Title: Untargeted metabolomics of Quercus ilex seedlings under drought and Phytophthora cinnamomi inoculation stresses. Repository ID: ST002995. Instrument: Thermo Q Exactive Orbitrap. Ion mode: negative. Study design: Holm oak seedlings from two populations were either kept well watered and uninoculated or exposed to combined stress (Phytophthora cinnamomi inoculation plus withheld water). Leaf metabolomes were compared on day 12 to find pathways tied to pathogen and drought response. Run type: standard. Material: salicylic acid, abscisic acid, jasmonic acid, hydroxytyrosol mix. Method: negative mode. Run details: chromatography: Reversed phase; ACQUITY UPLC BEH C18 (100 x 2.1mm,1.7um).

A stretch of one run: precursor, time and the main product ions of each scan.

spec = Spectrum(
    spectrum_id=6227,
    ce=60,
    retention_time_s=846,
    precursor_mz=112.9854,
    moz=[68.9958],
    height=[100]
)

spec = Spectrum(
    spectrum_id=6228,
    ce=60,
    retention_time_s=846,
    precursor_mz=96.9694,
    moz=[78.9590, 96.9697],
    height=[100, 9]
)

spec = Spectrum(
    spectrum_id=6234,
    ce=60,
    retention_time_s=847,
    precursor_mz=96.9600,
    moz=[78.9590, 96.9601],
    height=[100, 10]
)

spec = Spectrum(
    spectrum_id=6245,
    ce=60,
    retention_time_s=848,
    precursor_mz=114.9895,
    moz=[68.9958, 78.9590, 97.9313],
    height=[100, 7, 15]
)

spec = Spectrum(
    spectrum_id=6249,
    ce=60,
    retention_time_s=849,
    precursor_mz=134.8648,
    moz=[64.0920, 78.9591, 92.0265, 93.0938, 96.9696, 99.9258, 118.9998, 127.9589, 134.8653],
    height=[2, 29, 2, 2, 27, 4, 2, 2, 100]
)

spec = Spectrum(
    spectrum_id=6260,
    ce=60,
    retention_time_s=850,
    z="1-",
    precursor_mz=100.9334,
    moz=[68.9421, 76.0975, 83.9308, 100.9336],
    height=[3, 4, 12, 100]
)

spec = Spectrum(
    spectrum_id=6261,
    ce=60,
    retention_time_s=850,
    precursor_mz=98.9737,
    moz=[78.9590, 80.9633, 81.9532, 98.9737],
    height=[39, 100, 10, 11]
)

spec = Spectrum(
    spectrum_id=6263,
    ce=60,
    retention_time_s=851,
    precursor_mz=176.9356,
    moz=[78.9591, 158.9253, 176.9360],
    height=[100, 10, 6]
)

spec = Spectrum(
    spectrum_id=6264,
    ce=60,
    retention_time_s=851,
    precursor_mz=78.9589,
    moz=[62.9641, 78.9590],
    height=[1, 100]
)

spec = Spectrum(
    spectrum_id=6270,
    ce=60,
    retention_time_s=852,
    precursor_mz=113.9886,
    moz=[68.9958, 69.9991, 113.9888],
    height=[100, 95, 4]
)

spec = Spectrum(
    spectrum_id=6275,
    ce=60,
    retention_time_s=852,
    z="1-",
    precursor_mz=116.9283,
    moz=[99.9258, 116.9285],
    height=[86, 100]
)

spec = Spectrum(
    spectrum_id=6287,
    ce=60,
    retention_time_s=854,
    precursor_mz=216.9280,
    moz=[78.9591, 96.9601, 96.9697],
    height=[100, 19, 46]
)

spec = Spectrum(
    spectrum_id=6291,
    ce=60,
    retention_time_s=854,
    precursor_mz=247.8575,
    moz=[78.9591, 185.9026, 247.8581],
    height=[100, 8, 58]
)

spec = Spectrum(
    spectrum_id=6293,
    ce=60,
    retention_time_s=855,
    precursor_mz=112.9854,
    moz=[68.9958],
    height=[100]
)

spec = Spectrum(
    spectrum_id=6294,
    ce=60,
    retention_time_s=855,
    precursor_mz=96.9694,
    moz=[78.9590, 96.9697],
    height=[100, 9]
)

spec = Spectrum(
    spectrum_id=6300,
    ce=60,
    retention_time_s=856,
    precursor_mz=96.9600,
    moz=[78.9590, 96.9601],
    height=[100, 9]
)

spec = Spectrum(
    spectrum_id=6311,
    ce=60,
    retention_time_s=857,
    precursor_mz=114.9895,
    moz=[68.9958, 78.9591, 97.9313],
    height=[100, 6, 15]
)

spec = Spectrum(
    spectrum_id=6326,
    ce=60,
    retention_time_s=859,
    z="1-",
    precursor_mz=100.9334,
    moz=[83.1154, 83.9308, 100.9336],
    height=[3, 20, 100]
)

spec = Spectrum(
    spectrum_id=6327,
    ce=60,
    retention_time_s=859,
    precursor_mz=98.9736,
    moz=[78.9590, 80.9633, 81.9532, 98.9737],
    height=[35, 100, 12, 12]
)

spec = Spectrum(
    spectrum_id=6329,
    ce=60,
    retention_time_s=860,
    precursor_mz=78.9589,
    moz=[62.9641, 78.9590],
    height=[1, 100]
)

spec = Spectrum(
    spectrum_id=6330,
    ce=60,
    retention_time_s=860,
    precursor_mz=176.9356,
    moz=[78.9591, 158.9254, 176.9360],
    height=[100, 9, 6]
)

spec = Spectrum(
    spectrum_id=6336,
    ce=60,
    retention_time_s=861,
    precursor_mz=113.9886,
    moz=[68.9958, 69.9991, 113.9889],
    height=[100, 95, 4]
)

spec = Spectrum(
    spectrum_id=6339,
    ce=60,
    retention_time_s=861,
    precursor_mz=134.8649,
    moz=[59.9144, 60.0258, 78.9590, 96.9695, 99.9257, 134.8653],
    height=[2, 1, 27, 32, 2, 100]
)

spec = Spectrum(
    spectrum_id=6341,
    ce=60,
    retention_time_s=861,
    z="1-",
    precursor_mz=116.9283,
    moz=[99.9258, 116.9285],
    height=[87, 100]
)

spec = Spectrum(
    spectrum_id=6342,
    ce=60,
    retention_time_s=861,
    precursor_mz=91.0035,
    moz=[57.2964, 57.6118, 64.7829],
    height=[88, 100, 97]
)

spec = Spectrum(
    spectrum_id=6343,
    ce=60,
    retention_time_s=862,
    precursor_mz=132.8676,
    moz=[71.0138, 78.9590, 96.9696, 115.0037, 132.8678],
    height=[4, 84, 85, 4, 100]
)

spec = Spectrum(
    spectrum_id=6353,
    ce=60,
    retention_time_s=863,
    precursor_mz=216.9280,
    moz=[78.9590, 96.9601, 96.9696],
    height=[100, 19, 47]
)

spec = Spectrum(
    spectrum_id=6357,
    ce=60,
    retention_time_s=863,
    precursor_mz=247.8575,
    moz=[78.9590, 185.9023, 247.8581],
    height=[100, 7, 71]
)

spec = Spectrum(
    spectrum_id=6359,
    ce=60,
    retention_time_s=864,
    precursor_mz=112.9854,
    moz=[68.9958],
    height=[100]
)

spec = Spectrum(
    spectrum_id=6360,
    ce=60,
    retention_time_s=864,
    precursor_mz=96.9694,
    moz=[78.9590, 96.9696],
    height=[100, 9]
)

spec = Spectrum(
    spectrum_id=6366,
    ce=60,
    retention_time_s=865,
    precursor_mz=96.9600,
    moz=[78.9590, 96.9601],
    height=[100, 8]
)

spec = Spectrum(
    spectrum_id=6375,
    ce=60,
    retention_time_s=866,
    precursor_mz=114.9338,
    moz=[68.9958, 78.9592, 97.9314, 114.9340],
    height=[100, 5, 15, 18]
)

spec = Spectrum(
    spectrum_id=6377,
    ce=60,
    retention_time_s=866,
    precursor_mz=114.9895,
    moz=[68.9958, 78.9591, 97.9314],
    height=[100, 5, 17]
)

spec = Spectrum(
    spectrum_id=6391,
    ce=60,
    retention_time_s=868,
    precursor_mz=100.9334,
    moz=[57.9295, 83.9308, 100.9336],
    height=[3, 14, 100]
)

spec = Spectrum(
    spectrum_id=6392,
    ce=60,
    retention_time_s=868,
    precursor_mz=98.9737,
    moz=[78.9590, 80.9633, 81.9532, 98.9738],
    height=[40, 100, 11, 13]
)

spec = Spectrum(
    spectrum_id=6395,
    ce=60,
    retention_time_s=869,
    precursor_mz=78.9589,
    moz=[62.9641, 78.9590],
    height=[1, 100]
)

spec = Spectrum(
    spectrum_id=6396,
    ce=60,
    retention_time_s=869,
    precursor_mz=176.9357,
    moz=[78.9591, 158.9254, 176.9359],
    height=[100, 8, 6]
)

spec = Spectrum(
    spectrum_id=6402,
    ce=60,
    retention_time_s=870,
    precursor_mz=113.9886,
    moz=[68.9958, 69.9991, 113.9890],
    height=[100, 97, 5]
)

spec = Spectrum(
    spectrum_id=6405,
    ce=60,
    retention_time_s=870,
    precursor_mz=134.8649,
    moz=[60.9769, 78.9591, 85.9204, 92.0261, 95.0458, 96.9696, 119.8377, 134.8654],
    height=[2, 26, 2, 2, 2, 26, 2, 100]
)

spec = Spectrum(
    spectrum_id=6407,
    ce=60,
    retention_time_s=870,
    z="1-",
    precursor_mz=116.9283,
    moz=[99.9258, 116.9285],
    height=[86, 100]
)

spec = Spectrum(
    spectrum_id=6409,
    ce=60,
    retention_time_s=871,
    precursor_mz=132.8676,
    moz=[78.9590, 96.9696, 115.0039, 132.8679],
    height=[82, 77, 4, 100]
)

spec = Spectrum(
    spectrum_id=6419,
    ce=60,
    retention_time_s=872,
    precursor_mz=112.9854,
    moz=[68.9958],
    height=[100]
)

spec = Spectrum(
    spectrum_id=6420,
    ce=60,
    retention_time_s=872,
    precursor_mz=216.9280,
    moz=[78.9591, 96.9601, 96.9697],
    height=[100, 17, 43]
)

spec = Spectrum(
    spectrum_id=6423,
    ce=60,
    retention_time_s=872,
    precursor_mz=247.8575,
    moz=[78.9590, 185.9024, 247.8580],
    height=[100, 8, 63]
)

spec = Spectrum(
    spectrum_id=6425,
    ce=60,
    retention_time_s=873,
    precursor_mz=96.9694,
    moz=[78.9590, 96.9697],
    height=[100, 9]
)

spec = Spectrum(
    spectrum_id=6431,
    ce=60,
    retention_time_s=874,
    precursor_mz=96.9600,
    moz=[78.9590, 96.9601],
    height=[100, 7]
)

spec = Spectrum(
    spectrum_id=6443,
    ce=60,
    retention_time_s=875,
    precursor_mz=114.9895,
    moz=[68.9958, 78.9591, 97.9313],
    height=[100, 6, 18]
)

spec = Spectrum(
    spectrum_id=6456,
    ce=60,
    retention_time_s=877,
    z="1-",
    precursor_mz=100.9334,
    moz=[83.9310, 93.9753, 100.9336],
    height=[10, 4, 100]
)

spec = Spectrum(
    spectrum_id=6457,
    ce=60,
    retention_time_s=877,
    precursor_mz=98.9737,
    moz=[78.9590, 80.9633, 81.9532, 98.9738],
    height=[38, 100, 9, 14]
)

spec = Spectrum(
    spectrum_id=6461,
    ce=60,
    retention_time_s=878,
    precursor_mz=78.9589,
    moz=[62.9641, 78.9591],
    height=[1, 100]
)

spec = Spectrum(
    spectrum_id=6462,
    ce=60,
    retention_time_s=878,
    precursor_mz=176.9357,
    moz=[78.9591, 158.9254, 176.9360],
    height=[100, 8, 5]
)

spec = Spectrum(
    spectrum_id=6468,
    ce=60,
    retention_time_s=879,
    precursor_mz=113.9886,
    moz=[68.9958, 69.9991, 113.9889],
    height=[100, 100, 5]
)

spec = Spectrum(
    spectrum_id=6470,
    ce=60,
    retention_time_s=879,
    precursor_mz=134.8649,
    moz=[78.9591, 96.9696, 99.9260, 134.8654],
    height=[19, 21, 2, 100]
)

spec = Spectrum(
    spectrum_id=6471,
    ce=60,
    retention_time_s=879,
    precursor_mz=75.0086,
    moz=[59.5337, 72.9931, 75.0088],
    height=[2, 4, 100]
)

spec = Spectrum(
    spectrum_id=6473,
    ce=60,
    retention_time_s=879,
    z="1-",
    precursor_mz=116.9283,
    moz=[99.9258, 116.9286],
    height=[86, 100]
)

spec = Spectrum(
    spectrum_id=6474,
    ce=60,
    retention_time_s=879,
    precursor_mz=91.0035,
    moz=[51.6695, 56.4874, 62.8195, 62.9870, 63.0766, 65.4915, 67.7089, 89.4724],
    height=[91, 84, 96, 97, 96, 81, 91, 100]
)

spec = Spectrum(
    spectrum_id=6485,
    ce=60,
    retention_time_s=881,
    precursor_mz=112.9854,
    moz=[68.9958],
    height=[100]
)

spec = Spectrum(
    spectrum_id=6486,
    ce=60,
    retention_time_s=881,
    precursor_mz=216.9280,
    moz=[78.9591, 96.9601, 96.9697],
    height=[100, 15, 45]
)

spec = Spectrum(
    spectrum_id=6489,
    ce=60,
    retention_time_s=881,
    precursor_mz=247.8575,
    moz=[78.9591, 185.9029, 247.8581],
    height=[100, 7, 68]
)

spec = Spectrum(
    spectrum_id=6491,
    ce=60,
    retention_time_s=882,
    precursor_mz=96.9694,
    moz=[78.9590, 96.9697],
    height=[100, 9]
)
